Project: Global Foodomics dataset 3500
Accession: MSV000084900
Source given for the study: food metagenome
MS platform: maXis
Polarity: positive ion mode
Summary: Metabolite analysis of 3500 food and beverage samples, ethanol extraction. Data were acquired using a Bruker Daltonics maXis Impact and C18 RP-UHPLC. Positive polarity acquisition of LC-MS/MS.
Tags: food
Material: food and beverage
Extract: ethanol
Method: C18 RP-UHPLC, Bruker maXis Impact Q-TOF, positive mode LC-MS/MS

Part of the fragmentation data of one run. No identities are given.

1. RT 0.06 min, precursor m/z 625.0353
623.0319: 0.18
622.0286: 1.00
540.0056: 0.11
477.9884: 0.05

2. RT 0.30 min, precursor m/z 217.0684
202.1092: 0.32
187.0825: 0.06
186.0764: 0.13
176.0923: 0.11
160.0612: 1.00
148.0625: 0.35
136.0620: 0.29

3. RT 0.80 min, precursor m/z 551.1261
429.0693: 0.10
411.0599: 0.14
393.0500: 0.06
377.0828: 0.06
273.0263: 0.04
195.0877: 0.55
164.0418: 0.12
163.0387: 1.00
145.0267: 0.08
135.0448: 0.09

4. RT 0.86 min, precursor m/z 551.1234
429.0702: 0.20
411.0605: 0.12
333.0304: 0.05
273.0305: 0.06
195.0877: 0.54
164.0439: 0.11
163.0386: 1.00
145.0275: 0.09
135.0435: 0.14
117.0342: 0.06

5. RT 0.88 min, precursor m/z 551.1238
429.0710: 0.20
411.0594: 0.10
377.0860: 0.05
255.0167: 0.05
237.0057: 0.05
195.0878: 0.56
164.0427: 0.16
163.0386: 1.00
145.0271: 0.11
135.0432: 0.14

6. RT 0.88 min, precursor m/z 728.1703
378.0893: 0.13
377.0843: 1.00
359.0738: 0.05
215.0522: 0.13
185.0202: 0.07
164.0408: 0.07
163.0386: 0.56

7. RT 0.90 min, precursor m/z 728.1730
378.0851: 0.13
377.0843: 1.00
359.0732: 0.07
215.0536: 0.12
164.0432: 0.05
163.0382: 0.46

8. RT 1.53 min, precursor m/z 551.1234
249.0265: 0.07
197.1295: 0.15
196.0892: 0.05
195.0879: 0.39
164.0411: 0.08
163.0389: 1.00
145.0289: 0.07
135.0434: 0.05

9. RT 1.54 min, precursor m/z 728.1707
378.0878: 0.14
377.0844: 1.00
374.0788: 0.05
215.0506: 0.07
164.0427: 0.04
163.0384: 0.46

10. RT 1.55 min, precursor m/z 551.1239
429.0725: 0.06
411.0635: 0.05
405.0696: 0.04
197.1274: 0.21
195.0880: 0.54
164.0423: 0.14
163.0390: 1.00
145.0291: 0.05

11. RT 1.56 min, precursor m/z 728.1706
379.0886: 0.04
378.0857: 0.15
377.0842: 1.00
374.0772: 0.09
215.0528: 0.07
163.0388: 0.40

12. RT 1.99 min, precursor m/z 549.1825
196.0902: 0.12
195.0876: 1.00
163.0388: 0.24
138.0659: 0.05

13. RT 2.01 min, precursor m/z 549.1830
196.0903: 0.11
195.0876: 1.00
163.0389: 0.24
138.0660: 0.05

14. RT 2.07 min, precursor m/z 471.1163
429.0722: 0.20
273.0267: 0.17
255.0184: 0.08
249.0279: 0.08
195.0874: 0.32
164.0409: 0.13
163.0394: 1.00
145.0250: 0.08
135.0446: 0.08
117.0328: 0.08

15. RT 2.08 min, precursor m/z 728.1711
585.1114: 0.04
378.0883: 0.14
377.0843: 1.00
374.0768: 0.06
164.0419: 0.04
163.0387: 0.29

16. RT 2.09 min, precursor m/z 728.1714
378.0876: 0.13
377.0844: 1.00
374.0770: 0.06
163.0389: 0.31

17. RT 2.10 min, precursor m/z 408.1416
320.1067: 0.29
241.0767: 0.75
235.0822: 0.14
232.0723: 1.00
217.0696: 0.50
204.0622: 0.28
195.0883: 0.84
175.0510: 0.18
166.0458: 0.23
138.0651: 0.19

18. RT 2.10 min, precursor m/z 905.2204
748.1489: 0.10
747.1448: 0.29
585.1140: 0.24
552.1271: 0.10
551.6237: 0.32
551.1242: 0.48
375.0775: 0.10
374.0752: 0.78
195.0873: 0.42
163.0389: 1.00

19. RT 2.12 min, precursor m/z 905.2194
748.1456: 0.11
747.1439: 0.25
585.1128: 0.18
551.6248: 0.27
551.1273: 0.36
374.0766: 0.61
283.0591: 0.09
195.0874: 0.51
164.0433: 0.09
163.0390: 1.00

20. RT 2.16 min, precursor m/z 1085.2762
747.1451: 0.10
551.6285: 0.04
551.1246: 0.06
379.0877: 0.04
378.0884: 0.19
377.0842: 1.00
374.0764: 0.09
163.0392: 0.19

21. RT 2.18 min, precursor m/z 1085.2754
747.1441: 0.09
378.0880: 0.18
377.0842: 1.00
163.0385: 0.17

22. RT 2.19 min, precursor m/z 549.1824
429.0712: 0.04
196.0900: 0.11
195.0876: 1.00
164.0433: 0.06
163.0390: 0.59
138.0663: 0.04
135.0425: 0.04

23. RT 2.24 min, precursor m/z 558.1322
479.0919: 0.04
429.0710: 0.14
411.0619: 0.07
330.9892: 0.04
273.0294: 0.04
195.0865: 0.11
177.0547: 0.33
164.0426: 0.13
163.0389: 1.00
145.0289: 0.12

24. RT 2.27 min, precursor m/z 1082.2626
747.1443: 0.06
378.0887: 0.13
377.0836: 1.00
163.0386: 0.22

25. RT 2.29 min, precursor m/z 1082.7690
747.1454: 0.05
731.1750: 0.04
378.0890: 0.14
377.0843: 1.00
163.0390: 0.23

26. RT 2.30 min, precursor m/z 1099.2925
748.1483: 0.09
747.1454: 0.26
392.1078: 0.16
391.0991: 1.00
379.0888: 0.06
378.0927: 0.06
377.0835: 0.63
178.0590: 0.05
177.0540: 0.13
163.0391: 0.25

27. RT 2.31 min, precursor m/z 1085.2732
731.1822: 0.06
378.0871: 0.22
377.0841: 1.00
177.0541: 0.04
163.0401: 0.12

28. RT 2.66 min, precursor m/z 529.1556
196.0906: 0.06
195.0875: 0.74
165.0410: 0.04
164.0422: 0.12
163.0390: 1.00
145.0265: 0.14
135.0436: 0.12

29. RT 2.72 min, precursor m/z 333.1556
231.1082: 0.04
163.0399: 1.00
145.0272: 0.10
135.0436: 0.18
120.0806: 0.28
117.0333: 0.10
111.0435: 0.09

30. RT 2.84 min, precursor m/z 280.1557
234.1143: 0.06
222.0825: 0.11
221.0802: 1.00
206.0591: 0.11
178.0546: 0.07
177.0532: 0.37
149.0601: 0.13
145.0269: 0.43
120.0822: 0.04
117.0335: 0.09

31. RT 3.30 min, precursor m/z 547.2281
545.1914: 0.13
544.2416: 0.08
544.1829: 0.08
325.0672: 0.05
297.0758: 0.06
283.0629: 0.06
212.1432: 0.11
211.1436: 1.00
177.0508: 0.05
163.0368: 0.21

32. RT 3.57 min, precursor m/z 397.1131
164.0427: 0.09
163.0387: 1.00
145.0274: 0.13
135.0444: 0.16

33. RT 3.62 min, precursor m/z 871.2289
517.1343: 0.11
343.0835: 0.09
337.0949: 0.09
325.0725: 0.19
301.0690: 0.07
283.0614: 0.22
164.0400: 0.13
163.0385: 1.00
145.0254: 0.06
135.0436: 0.08

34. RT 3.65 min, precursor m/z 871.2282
518.1379: 0.07
517.1384: 0.11
343.0827: 0.16
337.0890: 0.12
325.0722: 0.21
301.0684: 0.09
283.0602: 0.25
164.0428: 0.07
163.0393: 1.00
145.0294: 0.07

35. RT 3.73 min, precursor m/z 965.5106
304.1992: 0.11
303.1955: 0.47
286.1880: 0.22
285.1848: 1.00
257.1533: 0.04
239.1792: 0.08
163.0610: 0.04
145.0491: 0.04

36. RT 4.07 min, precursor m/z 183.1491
152.0957: 0.12
151.0846: 0.08
138.0754: 0.07
137.0706: 0.51
73.0844: 0.05
72.0817: 1.00

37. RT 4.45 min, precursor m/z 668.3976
539.2915: 0.14
538.2902: 0.45
426.2066: 0.32
425.2021: 1.00
398.2126: 0.14
397.2086: 0.82
313.1211: 0.11
312.1196: 0.42
163.0394: 0.22
86.0972: 0.42

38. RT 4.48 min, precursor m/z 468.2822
465.2537: 0.06
297.1843: 0.06
173.1152: 0.09
172.1084: 1.00
163.0379: 0.13
156.1015: 0.07
155.0787: 0.13
127.0843: 0.07
86.0972: 0.12
70.0667: 0.10

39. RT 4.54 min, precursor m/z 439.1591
164.0418: 0.13
163.0387: 1.00
145.0275: 0.14
135.0429: 0.12

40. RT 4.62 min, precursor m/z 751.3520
751.3523: 1.00
749.3950: 0.07
749.2856: 0.06
748.2867: 0.05
449.1511: 0.04
261.1195: 0.04
191.0701: 0.05
163.0374: 0.09
159.0895: 0.04
120.0806: 0.05

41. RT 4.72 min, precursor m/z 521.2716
521.2715: 1.00
519.2488: 0.06
310.2073: 0.06
211.1401: 0.05
203.0737: 0.09
195.0856: 0.05
120.0791: 0.11
86.0966: 0.06

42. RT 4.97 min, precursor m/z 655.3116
653.3171: 0.07
653.2454: 0.08
413.1692: 0.05
353.1241: 0.12
198.0961: 0.05
192.0739: 0.17
191.0704: 1.00
163.0745: 0.08
163.0369: 0.11
120.0788: 0.06

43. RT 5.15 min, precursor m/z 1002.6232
1002.6234: 1.00
1000.4872: 0.03
1000.4009: 0.03
999.4328: 0.03
999.3630: 0.03
493.2975: 0.03
364.2574: 0.02
293.1838: 0.03
180.1037: 0.03
120.0799: 0.03

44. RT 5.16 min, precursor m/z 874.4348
553.4185: 0.26
552.4122: 0.53
440.3281: 0.34
439.3279: 1.00
340.2595: 0.30
327.2461: 0.26
326.2430: 0.75
320.1614: 0.48
227.1771: 0.26
213.1590: 0.44

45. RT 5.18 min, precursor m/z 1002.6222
1002.6247: 1.00
873.5500: 0.03
761.4643: 0.04
760.4672: 0.05
689.4218: 0.03
671.4135: 0.03
590.3573: 0.04
489.2972: 0.03
390.2387: 0.03
293.1837: 0.01

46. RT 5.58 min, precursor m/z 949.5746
949.5741: 1.00
631.4315: 0.03
630.4211: 0.06
320.1618: 0.04
263.1700: 0.04
136.0761: 0.04

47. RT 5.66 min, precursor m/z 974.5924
974.5895: 1.00
861.4982: 0.02
225.1242: 0.02

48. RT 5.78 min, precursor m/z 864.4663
864.4689: 1.00
703.4413: 0.08
136.0746: 0.05
86.1000: 0.05

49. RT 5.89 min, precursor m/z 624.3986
622.0288: 1.00
540.0057: 0.11

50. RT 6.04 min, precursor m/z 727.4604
484.2838: 0.29
483.2821: 0.88
413.2464: 0.30
412.2432: 1.00
395.2345: 0.18
394.2342: 0.68
384.2492: 0.15
313.1764: 0.58
295.1639: 0.26
157.1339: 0.13

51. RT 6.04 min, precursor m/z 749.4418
749.4412: 1.00
731.4297: 0.01
705.4250: 0.01
638.3599: 0.01
637.3603: 0.05
636.3570: 0.13
618.3481: 0.01
592.3327: 0.01
590.3529: 0.02
523.2712: 0.03

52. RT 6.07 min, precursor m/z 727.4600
484.2861: 0.26
483.2816: 0.67
413.2504: 0.20
412.2453: 1.00
395.2363: 0.17
394.2337: 0.75
384.2510: 0.14
313.1772: 0.47
295.1655: 0.31
157.1331: 0.13

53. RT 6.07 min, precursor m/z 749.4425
749.4424: 1.00
637.3628: 0.05
636.3654: 0.13
590.3608: 0.03

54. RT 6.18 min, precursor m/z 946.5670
946.5682: 0.38
945.5636: 1.00

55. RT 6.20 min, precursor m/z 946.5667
946.5665: 1.00
832.4847: 0.15

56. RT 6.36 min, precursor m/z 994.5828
709.4443: 0.16
597.3660: 0.22
596.3624: 0.40
583.3426: 0.20
512.3091: 0.20
484.2833: 0.29
483.2812: 1.00
413.2505: 0.16
412.2434: 0.68
394.2344: 0.24

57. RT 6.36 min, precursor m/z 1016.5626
1016.5637: 1.00
588.3213: 0.05
491.2856: 0.05
406.2375: 0.05

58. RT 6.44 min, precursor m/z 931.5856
931.5844: 1.00
818.4932: 0.05

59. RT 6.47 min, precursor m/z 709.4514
578.3585: 0.09
466.2732: 0.22
465.2711: 0.50
395.2348: 0.30
394.2341: 1.00
366.2410: 0.08
295.1657: 0.73
185.1315: 0.16
157.1331: 0.09
72.0826: 0.08

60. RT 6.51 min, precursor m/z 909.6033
666.4266: 0.29
665.4258: 0.62
594.3843: 0.39
577.3784: 0.30
576.3754: 1.00
495.3193: 0.43
477.3065: 0.78
394.2696: 0.55
295.2013: 0.66
182.1175: 0.59

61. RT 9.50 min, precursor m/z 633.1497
633.1494: 1.00

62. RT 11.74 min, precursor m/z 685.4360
685.4363: 1.00

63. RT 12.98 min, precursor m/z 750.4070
712.3810: 0.19
711.3825: 0.53
710.3820: 0.59
709.3799: 1.00
317.8751: 0.09
295.8915: 0.04

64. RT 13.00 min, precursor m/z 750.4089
712.3791: 0.19
711.3809: 0.45
710.3839: 0.55
709.3816: 1.00
317.8742: 0.04

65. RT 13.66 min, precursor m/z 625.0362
623.0326: 0.19
622.0286: 1.00
540.0059: 0.12
477.9888: 0.05

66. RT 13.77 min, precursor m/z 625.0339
623.0326: 0.18
622.0292: 1.00
558.0162: 0.04
540.0060: 0.10
477.9897: 0.04
